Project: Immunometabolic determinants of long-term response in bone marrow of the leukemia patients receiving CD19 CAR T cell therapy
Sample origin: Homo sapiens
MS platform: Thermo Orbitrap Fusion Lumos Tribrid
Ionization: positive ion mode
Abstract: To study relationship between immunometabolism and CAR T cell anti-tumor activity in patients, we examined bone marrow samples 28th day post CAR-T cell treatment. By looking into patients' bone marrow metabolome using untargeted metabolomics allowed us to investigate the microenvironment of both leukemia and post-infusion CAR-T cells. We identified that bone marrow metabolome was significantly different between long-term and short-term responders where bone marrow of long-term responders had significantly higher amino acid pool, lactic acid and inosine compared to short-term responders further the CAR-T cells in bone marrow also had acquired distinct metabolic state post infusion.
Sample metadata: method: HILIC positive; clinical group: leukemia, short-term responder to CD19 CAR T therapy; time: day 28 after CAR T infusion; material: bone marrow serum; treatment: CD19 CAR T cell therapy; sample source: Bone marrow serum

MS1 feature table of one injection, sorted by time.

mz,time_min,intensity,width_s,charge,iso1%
95.060,4.76,3.6e5,24,-,-
191.070,4.76,2.4e5,13,-,-
372.311,4.76,2.4e5,6,-,-
391.167,4.76,2.1e5,24,-,-
132.987,4.76,2.0e5,8,-,-
122.071,4.77,7.8e5,23,-,-
335.279,4.77,4.3e5,48,-,-
336.311,4.77,2.6e5,34,-,-
267.084,4.77,2.1e5,35,-,-
211.993,4.77,2.0e5,27,-,-
148.039,4.77,1.9e5,14,-,-
119.086,4.77,1.8e5,26,-,-
231.124,4.77,1.7e5,25,-,-
227.201,4.78,2.5e5,31,-,-
126.111,4.79,3.2e5,46,-,-
198.185,4.79,2.3e5,29,-,-
81.045,4.80,9.3e5,6,-,-
227.184,4.80,2.1e5,22,-,-
308.280,4.81,3.7e5,47,-,-
191.143,4.81,2.0e5,33,-,-
102.128,4.82,1.3e6,7,-,-
104.107,4.82,7.2e5,28,-,-
221.092,4.82,6.1e5,45,-,-
166.097,4.82,5.0e5,45,-,-
179.118,4.83,2.5e5,64,-,-
602.255,4.83,2.0e5,38,-,-
217.105,4.84,3.7e5,5,-,-
268.998,4.84,3.3e5,9,-,-
261.131,4.84,2.2e5,8,-,-
485.258,4.84,2.0e5,20,-,-
354.337,4.86,2.0e5,9,-,-
432.280,4.86,1.8e5,6,-,-
202.217,4.87,9.4e5,48,-,-
178.290,4.87,7.5e5,4,-,-
283.175,4.87,2.8e5,29,-,-
81.045,4.88,9.7e5,2,-,-
782.568,4.88,2.3e5,16,-,-
170.129,4.88,1.9e5,6,-,-
196.126,4.88,1.7e5,32,-,-
191.154,4.89,2.7e5,32,-,-
